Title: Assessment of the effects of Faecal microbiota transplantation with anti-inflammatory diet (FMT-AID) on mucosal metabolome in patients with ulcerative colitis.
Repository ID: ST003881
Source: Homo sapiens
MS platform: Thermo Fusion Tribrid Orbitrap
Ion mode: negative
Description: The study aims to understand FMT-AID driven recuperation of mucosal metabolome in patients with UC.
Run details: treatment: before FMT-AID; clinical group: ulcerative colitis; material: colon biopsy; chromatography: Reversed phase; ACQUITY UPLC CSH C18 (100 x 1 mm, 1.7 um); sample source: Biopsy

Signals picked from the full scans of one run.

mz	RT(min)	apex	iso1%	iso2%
248.922	2.33	1.8e4	-	-
414.928	2.33	1.7e4	-	-
386.025	2.33	1.5e4	-	-
325.089	2.33	1.5e4	-	-
404.110	2.33	1.4e4	-	-
173.009	2.33	1.4e4	-	-
522.996	2.33	1.4e4	-	-
491.083	2.33	1.4e4	-	-
175.006	2.33	1.1e4	-	-
275.010	2.36	2.5e5	6	-
321.016	2.36	1.9e5	10	-
198.038	2.36	9.3e4	-	-
161.045	2.36	8.1e4	-	-
319.037	2.36	4.7e4	-	-
215.029	2.36	4.4e4	-	-
326.982	2.36	4.2e4	-	-
98.025	2.36	4.1e4	-	-
408.007	2.36	2.4e4	-	-
342.998	2.36	2.4e4	-	-
534.116	2.36	2.3e4	-	-
360.063	2.36	2.3e4	-	-
443.014	2.36	1.7e4	-	-
410.036	2.36	1.5e4	-	-
167.932	2.36	1.5e4	-	-
292.927	2.36	1.4e4	-	-
126.020	2.36	1.4e4	-	-
273.015	2.36	1.4e4	-	-
230.013	2.36	1.3e4	-	-
193.024	2.36	1.1e4	-	-
88.040	2.39	1.4e5	-	-
164.957	2.39	1.4e5	-	-
201.906	2.39	6.2e4	-	-
389.004	2.39	4.1e4	-	-
285.032	2.39	2.9e4	-	-
174.002	2.39	2.8e4	-	-
448.087	2.39	2.7e4	-	-
324.993	2.39	2.6e4	-	-
217.083	2.39	2.0e4	-	-
188.010	2.39	1.9e4	-	-
456.991	2.39	1.8e4	-	-
128.072	2.39	1.7e4	-	-
194.928	2.39	1.5e4	-	-
346.006	2.39	1.5e4	-	-
254.016	2.39	1.3e4	-	-
105.017	2.42	4.5e4	-	-
103.920	2.42	4.5e4	-	-
326.972	2.42	4.4e4	-	-
102.020	2.42	2.3e4	-	-
104.021	2.42	1.8e4	-	-
203.035	2.42	1.4e4	-	-
432.018	2.42	1.4e4	-	-
438.986	2.42	1.3e4	-	-
437.944	2.42	1.3e4	-	-
213.002	2.42	1.2e4	-	-
289.937	2.45	1.4e5	-	-
199.981	2.45	1.3e5	-	-
336.061	2.45	1.0e5	-	-
171.947	2.45	1.0e5	-	-
448.078	2.45	4.9e4	-	-
367.100	2.45	3.0e4	-	-
212.974	2.45	2.4e4	-	-
232.945	2.45	2.4e4	-	-
174.077	2.45	1.5e4	-	-
290.929	2.45	1.5e4	-	-
323.040	2.45	1.2e4	-	-
175.960	2.45	1.1e4	-	-
197.808	2.48	1.4e5	-	-
159.939	2.48	1.4e5	-	-
195.811	2.48	9.5e4	-	-
252.917	2.48	6.7e4	-	-
166.975	2.48	4.4e4	-	-
189.858	2.48	2.9e4	-	-
234.963	2.48	2.8e4	-	-
207.919	2.48	2.6e4	-	-
229.976	2.48	2.2e4	-	-
222.830	2.48	2.2e4	-	-
224.827	2.48	1.9e4	-	-
179.909	2.48	1.8e4	-	-
274.974	2.48	1.7e4	-	-
214.880	2.48	1.6e4	-	-
357.925	2.48	1.5e4	-	-
207.999	2.48	1.3e4	-	-
266.989	2.48	1.3e4	-	-
378.081	2.48	1.2e4	-	-
104.928	2.48	1.1e4	-	-
182.991	2.51	2.3e5	-	-
199.805	2.51	6.4e4	-	-
204.943	2.51	5.5e4	-	-
187.861	2.51	4.0e4	-	-
134.865	2.51	3.1e4	-	-
212.981	2.51	3.0e4	-	-
158.941	2.51	2.8e4	-	-
203.946	2.51	2.7e4	-	-
244.962	2.51	2.6e4	-	-
252.997	2.51	2.1e4	-	-
157.863	2.51	1.7e4	-	-
536.070	2.51	1.6e4	-	-
146.983	2.51	1.6e4	-	-
286.105	2.51	1.4e4	-	-
142.929	2.51	1.3e4	-	-
272.961	2.51	1.3e4	-	-
209.919	2.51	1.3e4	-	-
257.819	2.54	1.4e5	-	-
255.822	2.54	1.4e5	-	-
172.962	2.54	4.5e4	-	-
250.979	2.54	3.3e4	-	-
224.922	2.54	3.1e4	-	-
275.846	2.54	3.0e4	-	-
277.843	2.54	2.8e4	-	-
234.953	2.54	2.6e4	-	-
263.853	2.54	2.3e4	-	-
162.934	2.54	1.9e4	-	-
218.817	2.54	1.8e4	-	-
218.982	2.54	1.5e4	-	-
209.834	2.54	1.4e4	-	-
136.863	2.54	1.4e4	-	-
470.059	2.54	1.4e4	-	-
205.035	2.54	1.2e4	-	-
256.894	2.54	1.2e4	-	-
241.892	2.57	8.1e4	-	-
554.124	2.57	7.8e4	-	-
305.932	2.57	5.1e4	-	-
259.816	2.57	4.1e4	-	-
335.857	2.57	1.9e4	-	-
254.922	2.57	1.8e4	-	-
231.015	2.57	1.8e4	-	-
189.932	2.57	1.8e4	-	-
380.988	2.57	1.6e4	-	-
337.854	2.57	1.3e4	-	-
227.018	2.57	1.3e4	-	-
143.933	2.59	6.2e4	-	-
214.929	2.59	5.0e4	-	-
233.903	2.59	4.0e4	-	-
320.093	2.59	3.9e4	-	-
422.955	2.59	3.8e4	-	-
205.933	2.59	2.6e4	-	-
102.933	2.59	1.6e4	-	-
185.875	2.59	1.6e4	-	-
295.903	2.59	1.3e4	-	-
576.107	2.59	1.3e4	-	-
263.071	2.59	1.3e4	-	-
161.936	2.62	6.0e4	-	-
277.937	2.62	4.1e4	-	-
243.932	2.62	3.7e4	-	-
449.027	2.62	2.8e4	-	-
232.029	2.62	2.3e4	-	-
142.936	2.62	1.6e4	-	-
170.046	2.62	1.4e4	-	-
361.091	2.62	1.3e4	-	-
216.929	2.62	1.2e4	-	-
129.056	2.65	1.2e5	-	-
242.011	2.65	2.2e4	-	-
174.023	2.65	2.2e4	-	-
138.987	2.65	2.1e4	-	-
482.032	2.65	1.8e4	-	-
446.111	2.65	1.7e4	-	-
481.083	2.65	1.7e4	-	-
155.010	2.65	1.7e4	-	-
161.894	2.65	1.6e4	-	-
355.915	2.65	1.3e4	-	-
323.040	2.65	1.1e4	-	-
256.847	2.65	1.1e4	-	-
451.103	2.68	3.5e4	-	-
88.004	2.68	3.3e4	-	-
421.946	2.68	2.7e4	-	-
162.042	2.68	2.5e4	-	-
309.110	2.68	2.2e4	-	-
327.914	2.68	2.0e4	-	-
408.069	2.68	1.9e4	-	-
419.092	2.68	1.8e4	-	-
483.041	2.68	1.5e4	-	-
256.909	2.68	1.3e4	-	-
126.905	2.71	3.6e4	-	-
238.913	2.71	3.0e4	-	-
325.033	2.71	3.0e4	-	-
142.925	2.71	2.6e4	-	-
237.898	2.71	1.2e4	-	-
264.137	2.74	4.7e4	-	-
345.011	2.74	2.2e4	-	-
403.021	2.74	1.8e4	-	-
203.936	2.74	1.7e4	-	-
160.939	2.74	1.4e4	-	-
418.098	2.77	1.2e5	-	-
352.114	2.77	3.2e4	-	-
235.944	2.77	2.8e4	-	-
281.950	2.77	2.7e4	-	-
555.128	2.77	1.7e4	-	-
291.875	2.77	1.6e4	-	-
442.979	2.77	1.2e4	-	-
197.032	2.80	2.1e5	5	-
89.025	2.80	1.2e5	-	-
468.046	2.80	1.8e4	-	-
262.912	2.80	1.2e4	-	-
324.027	2.80	1.1e4	-	-
173.007	2.83	1.7e4	-	-
133.050	2.83	1.3e4	-	-
351.113	2.85	2.1e5	-	-
450.036	2.85	2.2e4	-	-
711.072	2.88	3.8e4	39	-
309.857	2.88	1.9e4	-	-
105.936	2.88	1.6e4	-	-
664.058	2.91	1.3e5	29	-
171.027	2.91	3.5e4	-	-
185.963	2.91	2.4e4	-	-
70.347	2.91	1.6e4	-	-
325.066	2.91	1.5e4	-	-
710.115	2.91	1.2e4	-	-
467.175	2.91	1.2e4	-	-
731.105	2.91	1.1e4	-	-
655.110	2.94	1.0e5	-	-
67.906	2.94	3.9e4	-	-
112.999	2.94	3.1e4	-	-
637.602	2.94	2.3e4	64	-
677.092	2.94	2.2e4	-	-
68.017	2.94	2.1e4	-	-
143.035	2.94	1.8e4	-	-
731.095	2.94	1.3e4	-	-
700.035	2.94	1.3e4	-	-
96.961	2.94	1.1e4	-	-
67.905	2.97	1.0e5	-	-
105.019	2.97	9.7e4	-	-
152.986	2.97	4.5e4	-	-
440.156	2.97	2.3e4	-	-
611.116	2.97	2.1e4	-	-
322.072	2.97	1.9e4	-	-
178.949	2.97	1.3e4	-	-
283.930	2.97	1.2e4	-	-
125.036	2.97	1.1e4	-	-
303.084	3.00	1.0e5	13	-
161.045	3.00	1.0e5	-	-
98.956	3.00	5.1e4	-	-
285.073	3.00	2.9e4	-	-
243.968	3.00	1.4e4	-	-
649.091	3.03	3.4e4	-	-
338.067	3.03	3.1e4	-	-
732.045	3.03	2.5e4	-	-
648.593	3.03	1.8e4	-	-
354.062	3.03	1.5e4	-	-
368.062	3.03	1.5e4	-	-
504.105	3.03	1.1e4	-	-
275.018	3.06	1.4e5	-	-
306.077	3.06	4.5e4	-	-
472.167	3.06	2.7e4	-	-
656.113	3.06	2.3e4	-	-
611.175	3.06	2.3e4	-	-
213.880	3.06	1.9e4	-	-
611.169	3.06	1.6e4	-	-
347.053	3.06	1.4e4	-	-
188.949	3.06	1.3e4	-	-
129.936	3.09	1.5e5	-	-
391.017	3.09	9.2e4	-	-
199.072	3.09	1.2e4	-	-
173.926	3.11	1.8e5	-	-
160.893	3.11	3.1e4	-	-
419.101	3.11	1.9e4	-	-
667.067	3.11	1.9e4	-	-
486.085	3.11	1.6e4	-	-
733.052	3.11	1.4e4	-	-
232.004	3.11	1.4e4	-	-
213.888	3.11	1.2e4	-	-
709.112	3.14	4.2e4	-	-
190.072	3.14	1.3e4	-	-
154.051	3.14	1.1e4	-	-
435.120	3.17	2.6e4	-	-
257.078	3.17	1.7e4	-	-
490.818	3.17	1.4e4	-	-
219.078	3.20	4.4e4	-	-
88.988	3.20	4.2e4	-	-
208.974	3.20	1.1e4	-	-
237.088	3.23	3.0e4	-	-
671.076	3.23	1.5e4	-	-
194.906	3.26	4.5e4	-	-
420.997	3.26	2.9e4	-	-
174.926	3.26	1.9e4	-	-
254.927	3.26	1.4e4	-	-
323.018	3.26	1.3e4	-	-
191.936	3.26	1.2e4	-	-
163.941	3.29	4.6e4	-	-
198.936	3.29	3.9e4	-	-
131.916	3.29	1.5e4	-	-
196.885	3.32	6.9e4	-	-
277.877	3.32	2.2e4	-	-
237.908	3.32	1.9e4	-	-
84.009	3.32	1.5e4	-	-
536.824	3.32	1.4e4	-	-
307.891	3.35	4.0e4	-	-
205.936	3.35	4.0e4	-	-
291.865	3.35	3.2e4	-	-
309.880	3.35	2.6e4	-	-
216.910	3.35	2.4e4	-	-
412.999	3.35	2.3e4	-	-
317.831	3.35	1.7e4	-	-
183.913	3.35	1.5e4	-	-
240.903	3.35	1.5e4	-	-
208.932	3.35	1.4e4	-	-
112.987	3.35	1.3e4	-	-
283.930	3.35	1.3e4	-	-
96.961	3.35	1.2e4	-	-
135.902	3.38	4.8e4	-	-
275.919	3.38	2.8e4	-	-
199.899	3.38	2.6e4	-	-
142.996	3.38	2.6e4	-	-
165.894	3.38	2.4e4	-	-
157.872	3.38	2.2e4	-	-
208.935	3.38	2.2e4	-	-
218.067	3.38	1.9e4	-	-
290.064	3.38	1.7e4	-	-
311.834	3.38	1.6e4	-	-
184.890	3.38	1.4e4	-	-
142.929	3.38	1.3e4	-	-
375.844	3.38	1.2e4	-	-
241.883	3.40	1.1e5	-	-
144.067	3.40	7.4e4	-	-
197.902	3.40	7.2e4	-	-
229.874	3.40	6.9e4	-	-
335.891	3.40	5.0e4	-	-
159.894	3.40	2.9e4	-	-
227.068	3.40	2.6e4	-	-
329.839	3.40	2.1e4	-	-
297.000	3.40	2.1e4	-	-
263.044	3.40	2.0e4	-	-
188.888	3.40	1.7e4	-	-
320.887	3.40	1.3e4	-	-
359.853	3.40	1.3e4	-	-
189.858	3.40	1.2e4	-	-
204.967	3.40	1.1e4	-	-
149.065	3.40	1.1e4	-	-
285.909	3.43	1.8e5	-	-
164.947	3.43	1.0e5	-	-
99.926	3.43	9.1e4	-	-
261.851	3.43	6.5e4	-	-
371.902	3.43	5.4e4	-	-
273.073	3.43	5.3e4	-	-
146.923	3.43	3.7e4	-	-
375.879	3.43	2.4e4	-	-
121.904	3.43	2.3e4	-	-
237.930	3.43	2.1e4	-	-
424.819	3.43	1.7e4	-	-
340.994	3.43	1.6e4	-	-
220.909	3.43	1.4e4	-	-
164.836	3.43	1.4e4	-	-
121.944	3.43	1.3e4	-	-
143.914	3.43	1.2e4	-	-
180.912	3.43	1.2e4	-	-
104.021	3.43	1.2e4	-	-
85.946	3.43	1.2e4	-	-
146.939	3.46	1.5e5	-	-
142.914	3.46	1.4e5	-	-
192.929	3.46	7.2e4	-	-
217.866	3.46	6.3e4	-	-
227.895	3.46	5.8e4	-	-
310.931	3.46	3.4e4	-	-
391.901	3.46	3.3e4	-	-
125.873	3.46	2.8e4	-	-
226.966	3.46	2.5e4	-	-
210.880	3.46	2.5e4	-	-
254.917	3.46	2.4e4	-	-
185.875	3.46	2.1e4	-	-
328.904	3.46	2.0e4	-	-
136.910	3.46	1.9e4	-	-
290.854	3.46	1.9e4	-	-
164.895	3.46	1.8e4	-	-
122.894	3.46	1.7e4	-	-
200.851	3.46	1.5e4	-	-
202.916	3.46	1.5e4	-	-
275.906	3.46	1.4e4	-	-
238.932	3.46	1.3e4	-	-
182.897	3.46	1.2e4	-	-
394.891	3.46	1.2e4	-	-
161.926	3.46	1.2e4	-	-
262.912	3.46	1.1e4	-	-
184.986	3.49	8.5e4	-	-
119.907	3.49	5.9e4	-	-
160.842	3.49	4.5e4	-	-
309.871	3.49	3.2e4	-	-
219.931	3.49	2.4e4	-	-
157.872	3.49	2.3e4	-	-
248.900	3.49	1.8e4	-	-
327.010	3.49	1.5e4	-	-
187.874	3.49	1.5e4	-	-
437.906	3.49	1.3e4	-	-
158.909	3.49	1.3e4	-	-
148.950	3.49	1.2e4	-	-
278.829	3.52	8.6e4	-	-
163.897	3.52	7.8e4	-	-
233.931	3.52	7.7e4	-	-
205.840	3.52	6.4e4	-	-
219.846	3.52	5.8e4	-	-
101.941	3.52	5.3e4	-	-
236.930	3.52	4.9e4	-	-
228.846	3.52	4.5e4	-	-
180.900	3.52	4.3e4	-	-
162.893	3.52	4.3e4	-	-
102.949	3.52	4.1e4	-	-
353.897	3.52	4.0e4	-	-
162.839	3.52	4.0e4	-	-
221.843	3.52	3.7e4	-	-
178.978	3.52	3.7e4	-	-
104.954	3.52	3.4e4	-	-
230.843	3.52	3.2e4	-	-
